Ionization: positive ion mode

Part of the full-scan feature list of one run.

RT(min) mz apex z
7.65 391.289 1.1e1 -
7.66 272.087 1.7e1 -
7.66 363.299 1.3e1 -
7.67 569.369 2.7e1 -
7.67 109.105 1.8e1 -
7.67 536.146 1.2e1 -
7.67 150.135 1.2e1 -
7.68 597.328 1.9e1 -
7.69 268.085 3.1e1 -
7.70 121.107 3.0e1 -
7.71 453.286 3.0e1 -
7.71 277.092 1.8e1 -
7.73 273.086 3.6e1 -
7.75 110.022 2.1e1 -
7.75 158.965 5.3e1 -
7.75 268.082 3.0e1 -
7.75 270.094 1.8e1 -
7.75 575.270 1.2e1 -
7.77 440.189 9.1e0 -
7.78 159.968 1.1e1 -
7.79 111.989 1.2e1 -
7.80 115.969 1.3e1 -
7.81 155.006 2.8e1 -
7.81 143.966 1.1e1 -
7.83 128.954 4.4e1 -
7.85 524.266 1.3e1 -
7.86 182.989 2.4e1 -
7.86 602.356 4.9e1 -
7.86 679.271 2.0e1 -
7.86 273.227 1.4e1 -
7.88 607.321 5.3e1 -
7.89 505.290 3.9e1 -
7.89 513.286 3.0e1 -
7.89 284.254 1.4e1 -
7.89 111.525 1.3e1 -
7.89 309.207 9.7e0 -
7.90 485.290 3.3e1 -
7.90 155.000 3.1e1 -
7.91 241.891 1.3e1 -
7.91 112.959 1.1e1 -
7.92 568.330 5.2e1 -
7.92 551.313 3.1e1 -
7.92 100.510 1.7e1 -
7.93 169.980 1.7e1 -
7.93 300.239 9.1e0 -
7.94 299.241 3.6e1 -
7.94 184.990 1.2e1 -
7.95 186.960 3.1e1 -
7.97 110.025 2.1e1 -
7.97 115.969 2.1e1 -
7.97 185.986 1.2e1 -
7.99 201.011 1.9e1 -
7.99 640.238 1.6e1 -
8.01 130.971 4.2e1 -
8.01 636.229 1.8e1 -
8.01 100.514 1.4e1 -
8.02 111.988 2.1e1 -
8.02 557.166 1.5e1 -
8.05 130.971 4.2e1 -
8.05 185.996 1.1e1 -
8.09 115.966 2.0e1 -
8.10 186.962 3.1e1 -
8.11 111.524 1.5e1 -
8.11 185.002 9.4e0 -
8.12 102.093 1.7e1 -
8.12 241.887 1.4e1 -
8.13 130.973 4.2e1 -
8.13 130.007 1.1e1 -
8.13 171.996 9.1e0 -
8.14 159.970 1.1e1 -
8.17 201.018 2.2e1 -
8.19 182.988 3.0e1 -
8.19 112.964 1.2e1 -
8.21 184.991 1.2e1 -
8.22 100.514 1.7e1 -
8.22 185.987 1.1e1 -
8.22 140.998 9.1e0 -
8.23 228.204 2.4e1 -
8.25 158.005 9.5e0 -
8.28 169.985 1.5e1 -
8.29 201.013 2.3e1 -
8.30 115.965 1.5e1 -
8.30 128.957 4.6e1 -
8.30 114.974 1.3e1 -
8.30 485.300 9.1e0 -
8.31 154.998 2.9e1 -
8.31 228.204 2.8e1 -
8.32 117.961 1.1e1 -
8.33 353.239 1.1e1 -
8.34 111.985 1.8e1 -
8.34 159.973 1.2e1 -
8.35 102.095 1.9e1 -
8.35 169.987 1.1e1 -
8.35 184.992 1.5e1 -
8.39 142.967 1.4e1 -
8.40 186.963 2.9e1 -
8.41 110.021 2.6e1 -
8.44 155.002 3.0e1 -
8.45 497.316 1.6e1 -
8.45 113.063 9.1e0 -
8.49 100.512 1.9e1 -
8.49 185.995 1.3e1 -
8.49 140.999 9.1e0 -
8.51 497.306 1.4e1 -
8.51 241.891 1.3e1 -
8.53 201.007 2.1e1 -
8.55 111.982 1.8e1 -
8.56 387.183 1.7e1 -
8.57 115.969 1.7e1 -
8.58 265.112 1.5e1 -
8.59 130.971 4.1e1 -
8.59 114.966 9.0e0 -
8.60 169.981 1.5e1 -
8.61 113.020 1.1e1 -
8.61 185.984 1.1e1 -
8.62 128.954 4.7e1 -
8.62 201.014 2.3e1 -
8.62 112.963 1.6e1 -
8.62 156.969 9.9e0 -
8.64 110.021 2.2e1 -
8.67 467.284 1.0e1 -
8.68 102.097 1.5e1 -
8.70 111.987 2.0e1 -
8.71 117.960 9.0e0 -
8.73 102.093 1.4e1 -
8.76 110.019 2.4e1 -
8.76 143.969 1.7e1 -
8.76 115.972 1.5e1 -
8.77 158.006 9.1e0 -
8.78 110.022 2.7e1 -
8.79 112.517 1.0e1 -
8.82 275.206 3.5e1 -
8.82 221.157 1.3e1 -
8.83 201.009 1.5e1 -
8.85 111.985 1.3e1 -
8.86 114.969 1.0e1 -
8.87 169.986 1.3e1 -
8.88 182.987 2.7e1 -
8.88 143.960 1.2e1 -
8.88 258.893 1.1e1 -
8.89 112.019 4.2e1 -
8.90 115.969 2.0e1 -
8.90 110.020 2.3e1 -
8.91 169.979 1.3e1 -
8.94 113.970 5.6e1 -
8.94 115.965 1.6e1 -
8.95 201.012 3.2e1 -
8.96 293.213 1.0e1 -
8.97 185.985 1.1e1 -
8.98 275.204 1.8e1 -
8.98 158.001 1.0e1 -
8.99 411.181 1.0e1 -
9.00 419.238 3.7e1 -
9.00 796.352 2.1e1 -
9.00 129.059 1.1e1 -
9.01 128.955 4.4e1 -
9.01 281.104 4.2e1 -
9.01 425.142 3.4e1 -
9.01 475.262 3.2e1 -
9.01 427.137 9.1e0 -
9.01 113.966 5.2e1 -
9.01 795.327 3.9e1 -
9.01 487.103 2.3e1 -
9.01 111.522 1.4e1 -
9.02 792.387 1.7e1 -
9.02 115.967 1.6e1 -
9.02 440.093 1.4e1 -
9.02 143.964 1.1e1 -
9.02 293.219 9.1e0 -
9.03 102.092 2.0e1 -
9.04 486.104 5.2e1 -
9.05 449.271 9.1e0 -
9.06 488.277 2.4e1 -
9.06 102.097 1.7e1 -
9.07 139.993 2.1e1 -
9.08 410.173 3.1e1 -
9.09 446.263 1.0e1 -
9.09 390.194 9.1e0 -
9.10 184.988 1.1e1 -
9.11 433.248 5.8e1 -
9.11 791.376 1.9e1 -
9.12 417.242 9.1e0 -
9.14 791.391 1.9e1 -
9.14 147.067 1.1e1 -
9.14 149.025 1.0e1 -
9.14 169.991 1.0e1 -
9.15 182.992 2.1e1 -
9.15 171.995 1.0e1 -
9.16 405.223 2.5e1 -
9.16 100.512 2.0e1 -
9.17 112.020 4.7e1 -
9.17 369.178 2.2e1 -
9.17 145.932 9.3e0 -
9.18 389.189 3.2e1 -
9.18 111.975 9.6e0 -
9.19 419.232 4.6e1 -
9.19 130.971 3.0e1 -
9.20 795.336 1.9e1 -
9.20 275.208 1.2e1 -
9.20 159.973 9.1e0 -
9.22 182.988 2.0e1 -
9.23 154.999 2.6e1 -
9.23 475.261 1.7e1 -
9.24 275.211 1.5e1 -
9.25 267.131 4.2e1 -
9.25 121.067 4.2e1 -
9.26 111.522 1.4e1 -
9.26 106.077 1.0e1 -
9.27 410.167 1.7e1 -
9.28 474.263 5.6e1 -
9.28 102.094 2.1e1 -
9.28 115.964 1.4e1 -
9.30 112.965 1.4e1 -
9.30 101.070 9.1e0 -
9.32 128.954 4.1e1 -
9.32 184.985 1.5e1 -
9.32 138.991 1.1e1 -
9.34 155.003 3.4e1 -
9.35 128.957 3.7e1 -
9.35 110.022 2.6e1 -
9.36 201.010 2.3e1 -
9.39 139.990 2.3e1 -
9.39 185.992 1.3e1 -
9.43 143.967 1.8e1 -
9.43 184.993 1.3e1 -
9.44 169.987 9.8e0 -
9.45 201.014 2.0e1 -
9.47 111.984 1.6e1 -
9.48 143.964 2.1e1 -
9.48 275.208 1.9e1 -
9.48 111.524 1.6e1 -
9.49 201.016 1.8e1 -
9.51 186.961 2.9e1 -
9.51 158.009 1.1e1 -
9.52 154.999 3.5e1 -
9.52 258.894 1.1e1 -
9.52 140.999 1.0e1 -
9.53 241.888 2.2e1 -
9.56 145.942 1.2e1 -
9.56 293.219 1.2e1 -
9.59 130.972 3.2e1 -
9.62 102.092 1.0e1 -
9.63 184.990 1.4e1 -
9.64 112.521 1.5e1 -
9.66 110.023 2.3e1 -
9.67 113.015 9.1e0 -
9.68 258.894 9.1e0 -
9.69 112.019 5.1e1 -
9.70 182.986 2.9e1 -
9.72 110.021 2.9e1 -
9.72 111.521 1.2e1 -
9.72 143.961 1.8e1 -
9.72 201.011 1.7e1 -
9.72 169.984 1.2e1 -
9.74 186.964 2.9e1 -
9.74 101.075 9.9e0 -
9.75 158.967 6.0e1 -
9.75 275.210 2.0e1 -
9.78 113.967 5.5e1 -
9.78 139.993 1.8e1 -
9.78 113.019 1.0e1 -
9.78 182.991 2.4e1 -
9.78 159.975 1.3e1 -
9.81 158.965 6.1e1 -
9.83 115.965 1.9e1 -
9.83 130.971 2.6e1 -
9.84 143.968 1.4e1 -
9.87 113.023 9.1e0 -
9.88 201.016 1.7e1 -
9.89 155.000 2.9e1 -
9.89 112.524 1.4e1 -
9.89 169.980 1.4e1 -
9.90 110.021 3.1e1 -
9.90 115.970 1.8e1 -
9.92 201.007 1.4e1 -
9.93 415.223 4.2e1 -
9.94 183.083 1.4e1 -
9.94 461.276 1.0e1 -
9.95 446.254 2.2e1 -
9.98 139.988 2.3e1 -
10.00 143.961 1.9e1 -
10.00 241.891 1.3e1 -
10.00 145.952 1.0e1 -
10.01 115.971 2.2e1 -
10.01 102.092 1.2e1 -
10.03 201.015 2.1e1 -
10.03 184.994 1.3e1 -
10.05 111.983 1.5e1 -
10.05 140.995 1.2e1 -
10.06 112.519 1.6e1 -
10.07 130.972 3.3e1 -
10.07 415.216 3.1e1 -
10.08 100.512 2.3e1 -
10.11 113.019 9.9e0 -
10.11 143.962 1.5e1 -
10.13 184.987 1.6e1 -
10.14 139.991 2.5e1 -
10.15 346.299 4.1e1 -
10.15 143.967 1.3e1 -
10.15 1032.528 1.0e1 -
10.16 406.173 1.1e1 -
10.16 101.073 1.0e1 -
10.16 186.967 2.7e1 -
10.16 111.523 1.8e1 -
10.16 571.234 1.5e1 -
10.17 367.153 5.7e1 2
10.17 700.366 4.2e1 -
10.18 695.406 5.5e1 -
10.18 261.234 4.2e1 -
10.18 143.961 1.8e1 -
10.18 293.217 9.1e0 -
10.19 701.360 2.4e1 -
10.19 516.320 1.3e1 -
10.20 261.228 4.6e1 -
10.20 366.151 3.7e1 -
10.20 732.300 1.9e1 -
10.21 368.155 3.5e1 2
10.21 115.968 1.9e1 -
10.22 335.265 4.1e1 -
10.22 460.277 4.1e1 -
10.22 182.984 2.3e1 -
10.22 678.377 1.7e1 -
10.22 571.247 1.9e1 -
10.22 262.228 9.4e0 -
10.23 498.323 3.3e1 -
10.23 446.256 2.0e1 -
10.23 366.652 1.6e1 -
10.24 367.150 5.6e1 -
10.24 731.304 4.1e1 -
10.25 158.963 4.2e1 -
10.25 415.219 2.9e1 -
10.25 100.510 2.6e1 -
10.27 128.957 3.3e1 -
10.27 186.963 2.9e1 -
10.27 706.348 1.0e1 -
10.29 139.992 2.1e1 -
10.29 102.101 9.6e0 -
10.30 477.285 5.4e1 -
10.30 335.261 4.6e1 -
10.30 201.015 1.8e1 -
10.30 1032.521 1.6e1 -
10.30 701.384 1.1e1 -
10.31 155.001 2.7e1 -
10.32 182.988 1.9e1 -
10.32 498.310 2.3e1 -
10.32 493.273 1.1e1 -
10.32 112.961 1.0e1 -
10.33 452.251 2.0e1 -
10.33 336.270 9.9e0 -
10.33 112.521 9.4e0 -
10.34 492.283 3.5e1 -
10.34 241.889 1.2e1 -
10.34 113.020 9.9e0 -
10.34 145.970 9.1e0 -
10.34 368.653 9.1e0 -
10.36 337.244 1.4e1 -
10.37 515.316 1.6e1 -
10.38 184.988 2.4e1 -
10.38 452.238 1.9e1 -
10.39 130.971 2.0e1 -
10.39 158.005 1.1e1 -
10.40 111.985 1.9e1 -
10.40 571.236 1.6e1 -
10.40 143.967 1.2e1 -
10.41 140.994 1.2e1 -
10.41 287.121 1.0e1 -
10.42 113.015 9.1e0 -
10.43 516.321 2.4e1 -
10.43 617.247 1.6e1 -
10.43 730.790 1.1e1 -
10.43 492.270 2.8e1 -
10.44 701.362 3.9e1 -
10.44 186.969 3.2e1 -
10.44 130.967 2.7e1 -
10.44 143.962 1.5e1 -
10.45 705.333 5.5e1 2
10.45 182.986 2.6e1 -
10.45 128.954 2.2e1 -
10.45 262.233 1.7e1 -
10.46 293.222 5.2e1 -
10.46 154.997 2.0e1 -
10.46 368.645 1.5e1 -
10.47 677.376 3.8e1 -
10.48 704.329 4.6e1 -
10.48 366.150 4.2e1 -
10.48 569.246 2.2e1 -
10.48 708.394 2.1e1 -
10.48 756.434 1.0e1 -
10.49 515.329 4.7e1 -
10.49 595.294 3.1e1 1
10.49 569.237 3.1e1 -
10.49 110.020 2.6e1 -
10.49 293.217 5.0e1 -
10.49 498.316 3.2e1 -
10.49 100.510 2.6e1 -
10.49 735.276 1.5e1 -
10.50 113.970 4.1e1 -
10.50 660.365 3.1e1 -
10.51 128.957 2.8e1 -
10.52 668.357 9.1e0 -
